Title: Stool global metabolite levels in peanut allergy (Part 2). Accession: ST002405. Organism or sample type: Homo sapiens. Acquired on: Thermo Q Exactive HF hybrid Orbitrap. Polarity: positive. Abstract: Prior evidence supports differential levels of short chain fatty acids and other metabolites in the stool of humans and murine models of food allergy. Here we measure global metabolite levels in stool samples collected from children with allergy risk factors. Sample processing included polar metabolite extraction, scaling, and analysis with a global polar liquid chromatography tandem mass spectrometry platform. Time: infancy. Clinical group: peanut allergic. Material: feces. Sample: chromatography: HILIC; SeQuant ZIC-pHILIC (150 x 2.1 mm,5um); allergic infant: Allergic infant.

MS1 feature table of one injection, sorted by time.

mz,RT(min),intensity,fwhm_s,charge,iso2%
81.053,7.50,1.5e5,16,-,-
240.097,7.50,1.4e5,29,-,-
182.027,7.50,1.2e5,14,-,-
329.198,7.52,1.9e5,14,-,-
288.104,7.52,1.8e5,19,-,-
225.124,7.52,1.3e5,19,-,-
156.066,7.52,9.5e4,13,-,-
234.097,7.52,9.4e4,21,-,-
189.087,7.55,4.3e5,27,-,-
228.085,7.55,2.9e5,36,-,-
146.981,7.55,2.7e5,45,-,-
170.081,7.55,2.3e5,9,-,-
280.120,7.55,1.6e5,19,-,-
287.072,7.55,1.6e5,13,-,-
90.092,7.55,1.4e5,27,-,-
202.108,7.55,1.2e5,9,-,-
280.123,7.55,1.1e5,20,-,-
216.124,7.55,9.5e4,10,-,-
217.098,7.55,9.0e4,10,-,-
119.017,7.57,6.0e5,20,-,-
221.093,7.57,3.8e5,17,-,-
134.109,7.57,3.6e5,16,-,-
245.140,7.57,3.0e5,9,-,-
168.066,7.57,2.0e5,11,-,-
132.048,7.57,1.8e5,14,-,-
359.263,7.57,1.4e5,21,-,-
145.106,7.57,1.3e5,21,-,-
174.113,7.60,4.9e5,17,-,-
268.122,7.60,4.5e5,13,1,-
390.178,7.60,1.5e5,12,-,-
263.167,7.60,1.4e5,14,-,-
169.086,7.60,9.9e4,4,-,-
209.118,7.60,9.1e4,13,-,-
133.100,7.62,6.1e5,17,-,-
173.129,7.62,5.6e5,12,-,-
131.742,7.62,3.0e5,12,3,-
245.137,7.62,2.2e5,15,-,-
209.116,7.62,1.8e5,12,-,-
287.075,7.62,1.5e5,14,-,-
86.083,7.62,1.1e5,14,-,-
215.140,7.62,1.1e5,12,-,-
261.093,7.62,1.1e5,14,-,-
131.770,7.62,1.0e5,14,-,-
240.099,7.62,9.9e4,14,-,-
337.195,7.64,4.3e5,12,1,-
142.086,7.64,3.9e5,27,-,-
300.157,7.64,3.3e5,15,-,-
221.091,7.64,3.3e5,16,-,-
146.081,7.64,3.1e5,27,-,-
300.154,7.64,2.8e5,16,-,-
222.096,7.64,2.6e5,17,-,-
298.129,7.64,2.6e5,13,-,-
186.077,7.64,2.5e5,20,-,-
228.083,7.64,2.4e5,27,-,-
132.088,7.64,1.7e5,12,-,-
217.155,7.64,1.5e5,34,-,-
203.103,7.64,1.2e5,11,-,-
126.055,7.64,1.0e5,15,-,-
178.108,7.64,9.7e4,8,-,-
390.174,7.64,9.1e4,19,-,-
138.116,7.67,4.9e5,17,-,-
186.088,7.67,4.5e5,11,-,-
76.040,7.67,4.4e5,11,-,-
316.099,7.67,3.9e5,13,-,-
337.199,7.67,3.4e5,15,-,-
281.101,7.67,3.3e5,14,-,-
378.178,7.67,2.5e5,11,1,-
232.130,7.67,2.2e5,18,-,-
229.072,7.67,1.8e5,11,-,-
261.096,7.67,1.6e5,27,-,-
232.117,7.67,1.5e5,9,-,-
159.076,7.67,1.3e5,9,-,-
142.050,7.67,1.3e5,11,-,-
293.172,7.67,1.3e5,9,-,-
132.462,7.67,1.3e5,20,-,-
263.075,7.67,1.3e5,14,-,-
198.037,7.67,1.1e5,9,-,-
86.112,7.67,9.9e4,16,-,-
234.098,7.67,9.7e4,11,-,-
366.174,7.67,9.3e4,9,-,-
100.040,7.67,9.3e4,11,-,-
100.076,7.70,6.5e5,104,-,-
247.082,7.70,5.9e5,12,1,-
264.107,7.70,4.7e5,14,-,-
281.098,7.70,4.1e5,14,-,-
264.109,7.70,3.9e5,20,-,-
168.066,7.70,3.6e5,11,-,-
378.174,7.70,2.7e5,11,1,-
232.128,7.70,2.7e5,15,-,-
219.098,7.70,2.3e5,12,-,-
110.072,7.70,2.3e5,9,-,-
190.108,7.70,2.1e5,17,-,-
132.084,7.70,1.8e5,12,-,-
425.211,7.70,1.6e5,8,-,-
230.113,7.70,1.6e5,16,-,-
257.064,7.70,1.5e5,13,-,-
235.080,7.70,1.3e5,15,-,-
156.077,7.70,1.3e5,9,-,-
199.085,7.70,1.3e5,6,-,-
350.083,7.70,1.3e5,11,-,-
247.153,7.70,1.2e5,8,-,-
119.071,7.70,1.2e5,8,-,-
238.073,7.70,9.8e4,8,-,-
213.086,7.70,9.4e4,12,-,-
136.062,7.70,8.9e4,9,-,-
159.065,7.72,6.1e5,12,-,-
101.060,7.72,4.2e5,18,-,-
266.107,7.72,3.7e5,13,-,-
269.062,7.72,3.1e5,11,-,-
226.106,7.72,3.0e5,14,-,-
269.064,7.72,2.7e5,11,-,-
235.082,7.72,2.4e5,9,-,-
229.070,7.72,2.2e5,14,-,-
132.047,7.72,2.1e5,21,-,-
339.154,7.72,2.0e5,9,1,-
219.097,7.72,1.8e5,15,-,-
324.127,7.72,1.8e5,6,-,-
205.118,7.72,1.7e5,10,-,-
293.169,7.72,1.6e5,11,-,-
199.083,7.72,1.3e5,14,-,-
257.062,7.72,1.2e5,12,-,-
239.101,7.72,1.2e5,20,-,-
190.050,7.72,1.1e5,14,-,-
240.207,7.72,1.0e5,12,-,-
137.081,7.75,6.3e5,13,-,-
240.088,7.75,5.1e5,12,1,-
162.055,7.75,4.9e5,9,-,-
276.109,7.75,4.6e5,29,-,-
280.138,7.75,4.2e5,26,-,-
266.104,7.75,4.2e5,11,-,-
209.063,7.75,3.8e5,11,-,-
141.126,7.75,3.7e5,17,-,-
141.005,7.75,3.5e5,6,-,-
148.043,7.75,3.4e5,11,-,-
230.043,7.75,3.3e5,9,-,-
247.110,7.75,3.1e5,21,-,-
316.102,7.75,3.0e5,15,-,-
320.126,7.75,1.6e5,14,-,-
479.185,7.75,1.4e5,8,-,-
105.043,7.75,1.3e5,11,-,-
131.053,7.75,1.3e5,20,-,-
96.219,7.75,9.8e4,12,-,-
240.085,7.78,4.4e5,11,1,-
152.057,7.78,3.9e5,23,-,-
247.113,7.78,3.6e5,18,-,-
204.124,7.78,3.5e5,9,-,-
226.108,7.78,3.0e5,16,-,-
162.113,7.78,2.9e5,16,-,-
140.699,7.78,2.3e5,11,-,-
230.041,7.78,2.2e5,11,-,-
300.344,7.78,2.1e5,8,-,-
163.133,7.78,1.9e5,26,-,-
267.096,7.78,1.7e5,6,-,-
324.131,7.78,1.4e5,5,-,-
82.053,7.78,1.4e5,9,-,-
70.694,7.78,1.2e5,11,-,-
121.782,7.78,1.1e5,14,-,-
96.068,7.78,1.0e5,9,-,-
186.113,7.80,5.5e5,15,-,-
236.185,7.80,5.3e5,58,-,-
152.057,7.80,4.2e5,21,-,-
280.140,7.80,4.1e5,17,-,-
152.071,7.80,4.0e5,23,-,-
140.670,7.80,3.8e5,15,-,-
139.018,7.80,2.7e5,38,-,-
320.122,7.80,2.4e5,9,-,-
124.053,7.80,2.0e5,8,-,-
132.066,7.80,1.7e5,15,-,-
213.087,7.80,1.7e5,8,-,-
354.286,7.80,1.6e5,9,-,-
226.068,7.80,1.1e5,12,-,-
159.063,7.82,5.7e5,10,-,-
89.108,7.82,2.9e5,11,-,-
228.032,7.82,2.9e5,15,-,-
329.147,7.82,2.2e5,9,-,-
140.699,7.82,2.1e5,9,-,-
171.150,7.82,1.9e5,27,-,-
204.122,7.82,1.8e5,14,-,-
350.087,7.82,1.6e5,11,-,-
120.066,7.82,1.5e5,12,-,-
140.559,7.82,1.1e5,6,-,-
141.465,7.85,5.8e5,12,-,-
137.081,7.85,4.3e5,6,-,-
141.464,7.85,3.6e5,13,-,-
269.089,7.85,2.4e5,15,-,-
242.159,7.85,1.5e5,6,-,-
263.077,7.85,1.5e5,14,-,-
211.108,7.87,6.1e5,17,-,-
211.107,7.87,5.9e5,20,-,-
173.092,7.87,4.3e5,16,-,-
269.086,7.87,3.5e5,11,-,-
208.117,7.87,3.3e5,23,-,-
228.033,7.87,3.2e5,6,-,-
123.031,7.87,2.8e5,12,-,-
192.086,7.87,2.3e5,17,-,-
168.090,7.87,1.7e5,11,-,-
187.058,7.87,1.5e5,10,-,-
310.092,7.87,1.3e5,12,-,-
296.134,7.87,1.3e5,11,-,-
77.943,7.87,1.1e5,17,-,-
